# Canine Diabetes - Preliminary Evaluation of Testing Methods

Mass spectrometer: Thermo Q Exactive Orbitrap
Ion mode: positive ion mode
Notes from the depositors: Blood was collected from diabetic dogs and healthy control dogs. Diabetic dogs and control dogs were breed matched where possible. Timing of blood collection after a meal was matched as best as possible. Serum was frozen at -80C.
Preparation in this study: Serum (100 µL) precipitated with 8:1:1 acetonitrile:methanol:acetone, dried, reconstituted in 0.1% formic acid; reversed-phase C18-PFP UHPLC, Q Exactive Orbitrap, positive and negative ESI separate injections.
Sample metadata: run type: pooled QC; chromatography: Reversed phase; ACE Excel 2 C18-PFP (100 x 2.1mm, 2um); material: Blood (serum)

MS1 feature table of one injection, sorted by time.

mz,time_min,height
403.092,0.71,4.4e5
134.987,0.71,3.0e5
100.033,0.71,3.0e5
74.023,0.71,2.9e5
143.039,0.71,2.6e5
102.013,0.71,1.8e5
128.998,0.71,1.8e5
177.055,0.71,1.8e5
161.969,0.71,1.6e5
143.958,0.71,1.4e5
182.092,0.71,1.3e5
259.059,0.71,1.3e5
105.003,0.71,1.0e5
312.979,0.71,7.4e5
130.008,0.71,6.8e5
222.053,0.71,5.9e5
81.521,0.71,4.8e5
342.006,0.71,4.2e5
106.992,0.71,2.9e5
176.013,0.71,2.6e5
152.997,0.71,2.2e5
97.008,0.71,1.9e5
92.522,0.71,1.6e5
96.067,0.71,1.5e5
126.998,0.71,1.3e5
200.972,0.71,1.3e5
160.973,0.71,1.2e5
330.990,0.71,6.6e5
186.956,0.71,2.6e5
111.039,0.71,2.6e5
207.008,0.71,1.5e5
213.047,0.71,1.5e5
109.076,0.71,1.2e5
172.018,0.71,1.2e5
82.537,0.71,1.2e5
396.932,0.71,1.2e5
167.977,0.71,1.1e5
111.055,0.71,1.1e5
322.034,0.72,9.1e5
269.017,0.72,7.7e5
74.060,0.72,7.5e5
191.013,0.72,3.6e5
216.992,0.72,3.4e5
350.029,0.72,2.9e5
364.960,0.72,2.2e5
304.024,0.72,2.1e5
163.018,0.72,2.0e5
244.987,0.72,2.0e5
277.013,0.72,2.0e5
478.982,0.72,1.7e5
294.039,0.72,1.6e5
368.981,0.72,1.3e5
443.098,0.72,1.1e5
380.932,0.72,1.1e5
173.002,0.72,1.1e5
198.981,0.72,1.0e5
346.949,0.72,3.4e5
156.026,0.72,2.8e5
336.049,0.72,2.0e5
217.997,0.72,1.4e5
306.039,0.72,1.3e5
212.102,0.72,6.0e5
115.039,0.72,3.6e5
174.953,0.72,2.8e5
284.979,0.72,2.3e5
204.017,0.72,1.6e5
229.060,0.72,1.4e5
256.984,0.72,1.2e5
216.018,0.72,1.1e5
215.016,0.72,1.0e5
121.570,0.73,5.9e5
252.968,0.73,2.8e5
154.047,0.73,2.6e5
142.047,0.73,2.4e5
124.040,0.73,1.5e5
116.107,0.73,2.3e5
169.122,0.74,3.3e5
181.122,0.74,1.4e5
89.060,0.74,1.1e5
114.055,0.74,4.0e5
100.076,0.74,2.4e5
102.091,0.75,6.8e5
84.044,0.75,1.7e5
130.050,0.75,8.6e5
170.042,0.75,3.3e5
119.089,0.75,1.7e5
168.960,0.76,1.4e5
150.112,0.76,4.3e5
120.077,0.76,3.4e5
151.937,0.76,2.2e5
108.914,0.76,1.3e5
145.945,0.76,1.1e5
149.940,0.77,7.3e5
131.930,0.77,5.2e5
198.085,0.77,4.9e5
120.102,0.77,2.4e5
260.055,0.77,1.8e5
133.926,0.77,1.5e5
126.924,0.77,1.4e5
113.071,0.77,1.8e5
